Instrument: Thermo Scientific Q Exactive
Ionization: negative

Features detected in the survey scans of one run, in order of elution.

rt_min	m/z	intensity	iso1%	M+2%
16.96	244.963	1.9e5	-	-
16.96	116.072	1.2e6	-	-
16.96	200.955	8.1e5	-	-
16.96	101.981	7.9e5	-	-
16.96	240.947	3.6e5	-	-
16.97	82.003	2.6e5	-	-
16.97	145.971	2.5e5	-	-
16.97	138.020	1.8e5	-	-
16.97	216.060	2.4e5	-	-
16.97	140.840	2.0e5	-	-
16.97	154.928	1.9e5	-	-
16.98	352.946	1.1e6	-	-
16.98	304.940	5.0e5	-	-
16.98	470.925	2.1e5	-	-
16.98	344.959	7.6e5	-	-
16.98	232.979	3.5e5	-	-
16.98	235.954	2.8e5	-	-
16.99	434.949	7.5e5	-	-
16.99	196.983	2.9e5	-	-
16.99	484.920	2.0e5	-	-
16.99	242.965	2.0e5	-	-
17.00	222.911	7.4e5	-	-
17.00	386.943	6.4e5	-	-
17.01	154.062	1.3e6	-	-
17.01	380.935	4.3e5	-	-
17.01	196.994	3.9e5	-	-
17.01	180.931	3.2e5	-	-
17.01	157.006	2.2e5	-	-
17.01	386.779	2.2e5	-	-
17.01	138.988	2.1e5	-	-
17.02	412.967	3.6e5	-	-
17.02	181.088	3.1e5	-	-
17.02	384.951	2.8e5	-	-
17.02	263.150	2.5e5	-	-
17.02	387.272	2.5e5	-	-
17.02	304.819	2.2e5	-	-
17.02	223.128	1.1e6	-	-
17.02	227.005	3.4e5	-	-
17.02	451.985	2.7e5	-	-
17.03	129.092	2.2e5	-	-
17.03	121.014	2.1e5	-	-
17.03	222.914	1.3e6	-	-
17.03	261.979	3.3e5	-	-
17.03	466.954	2.4e5	-	-
17.04	122.022	8.2e5	-	-
17.04	494.970	5.9e5	-	-
17.04	462.938	2.8e5	-	-
17.04	475.950	2.3e5	-	-
17.04	763.963	1.9e5	-	-
17.04	522.956	1.8e5	-	-
17.04	304.850	7.4e5	-	-
17.04	622.916	2.1e5	-	-
17.05	116.072	1.3e6	7	-
17.05	222.892	4.5e5	-	-
17.05	659.977	2.3e5	-	-
17.05	152.064	2.0e5	-	-
17.05	131.071	1.8e5	-	-
17.05	130.061	1.8e5	-	-
17.05	342.979	1.6e6	-	-
17.05	166.984	7.5e5	-	-
17.05	422.969	2.6e5	-	-
17.05	721.958	2.2e5	-	-
17.05	556.944	2.0e5	-	-
17.05	704.920	1.9e5	-	-
17.05	109.041	1.9e5	-	-
17.05	340.990	1.8e5	-	-
17.06	329.988	7.1e5	-	-
17.06	468.946	6.7e5	-	-
17.06	82.003	5.3e5	-	-
17.06	295.089	4.1e5	-	-
17.06	638.947	3.5e5	-	-
17.06	345.224	1.9e5	-	-
17.06	223.129	1.1e6	-	-
17.06	100.010	5.9e5	-	-
17.06	248.986	2.4e5	-	-
17.06	136.991	2.3e5	-	-
17.06	742.957	2.1e5	-	-
17.06	122.025	1.8e5	-	-
17.07	222.913	1.6e6	-	-
17.07	213.086	1.4e6	-	-
17.07	304.852	1.1e6	-	-
17.07	223.148	5.2e5	-	-
17.07	305.228	3.4e5	-	-
17.07	180.932	3.3e5	-	-
17.07	98.975	3.1e5	-	-
17.07	630.960	2.2e5	-	-
17.07	717.965	2.2e5	-	-
17.07	606.944	1.9e5	-	-
17.07	344.811	1.9e5	-	-
17.07	386.782	5.0e5	-	-
17.07	236.065	3.6e5	-	-
17.07	262.875	2.8e5	-	-
17.07	369.981	2.5e5	-	-
17.08	483.966	3.9e5	-	-
17.08	265.075	3.6e5	-	-
17.08	720.950	3.1e5	-	-
17.08	644.974	2.8e5	-	-
17.08	171.028	2.3e5	-	-
17.08	115.007	2.1e5	-	-
17.08	361.993	1.8e5	-	-
17.08	180.038	4.1e5	-	-
17.08	183.014	3.7e5	-	-
17.08	98.974	3.2e5	-	-
17.08	99.038	3.2e5	-	-
17.09	516.952	7.4e5	-	-
17.09	225.994	5.0e5	-	-
17.09	505.472	3.0e5	-	-
17.09	469.356	2.2e5	-	-
17.09	307.003	2.1e5	-	-
17.09	386.733	2.0e5	-	-
17.09	305.195	1.3e6	-	-
17.09	658.976	1.2e6	-	-
17.09	224.999	8.5e5	-	-
17.09	197.049	6.3e5	-	-
17.09	387.272	5.7e5	-	-
17.09	120.017	5.0e5	-	-
17.09	307.998	2.9e5	-	-
17.09	139.730	2.8e5	-	-
17.09	510.974	2.8e5	-	-
17.09	137.028	2.8e5	-	-
17.09	263.151	2.6e5	-	-
17.09	142.323	2.5e5	-	-
17.09	430.983	1.8e5	-	-
17.10	82.003	5.8e5	-	-
17.10	222.892	5.8e5	-	-
17.10	304.817	4.2e5	-	-
17.10	553.959	3.2e5	-	-
17.10	248.997	2.2e5	-	-
17.10	120.020	3.0e5	-	-
17.11	534.982	3.3e5	-	-
17.11	98.025	2.2e5	-	-
17.11	365.964	3.6e5	-	-
17.11	494.995	2.9e5	-	-
17.11	544.941	2.8e5	-	-
17.11	156.006	2.5e5	-	-
17.11	541.966	2.5e5	-	-
17.11	459.095	2.2e5	-	-
17.12	576.973	6.4e5	-	-
17.12	377.092	3.5e5	-	-
17.12	331.000	2.3e5	-	-
17.12	636.464	2.3e5	-	-
17.13	598.955	1.1e6	-	-
17.13	106.041	8.8e5	-	-
17.13	83.025	3.7e5	-	-
17.13	109.041	3.3e5	-	-
17.13	180.932	3.3e5	-	-
17.13	557.953	3.1e5	-	-
17.13	116.929	2.1e5	-	-
17.13	140.889	8.3e5	-	-
17.13	390.001	4.6e5	-	-
17.13	587.963	3.5e5	-	-
17.13	548.956	2.5e5	-	-
17.14	330.989	2.8e5	-	-
17.14	607.473	2.4e5	-	-
17.14	124.002	2.0e5	-	-
17.15	504.971	9.7e5	-	-
17.15	696.934	2.3e5	-	-
17.15	157.087	2.2e5	-	-
17.15	648.472	2.0e5	-	-
17.15	198.976	6.5e5	-	-
17.15	665.484	3.6e5	-	-
17.15	616.988	2.7e5	-	-
17.15	142.085	1.8e5	-	-
17.16	532.983	1.6e6	-	-
17.16	802.953	3.8e5	-	-
17.17	545.972	1.2e6	-	-
17.17	131.083	1.0e6	-	-
17.17	223.147	7.3e5	-	-
17.17	565.969	5.3e5	-	-
17.17	942.940	3.2e5	-	-
17.17	722.459	3.0e5	-	-
17.17	97.027	2.9e5	-	-
17.17	99.037	2.9e5	-	-
17.17	171.103	2.6e5	-	-
17.17	480.968	4.2e5	-	-
17.17	763.961	4.0e5	-	-
17.17	200.972	3.1e5	-	-
17.17	674.949	2.9e5	-	-
17.17	307.003	2.7e5	-	-
17.17	628.966	2.7e5	-	-
17.18	118.970	1.0e6	-	-
17.18	222.895	5.3e5	-	-
17.18	444.985	3.5e5	-	-
17.18	226.028	2.9e5	-	-
17.18	615.955	2.5e5	-	-
17.18	386.739	2.1e5	-	-
17.18	387.264	9.6e5	-	-
17.18	222.918	5.4e5	-	-
17.18	304.824	4.7e5	-	-
17.18	463.969	4.6e5	-	-
17.18	304.861	4.0e5	-	-
17.18	712.964	3.7e5	-	-
17.18	697.957	2.4e5	-	-
17.19	904.986	4.4e5	-	-
17.19	469.347	4.3e5	-	-
17.19	804.955	3.2e5	-	-
17.19	263.147	2.6e5	-	-
17.19	680.958	1.6e6	-	-
17.19	614.986	1.5e6	-	-
17.19	305.226	6.3e5	-	-
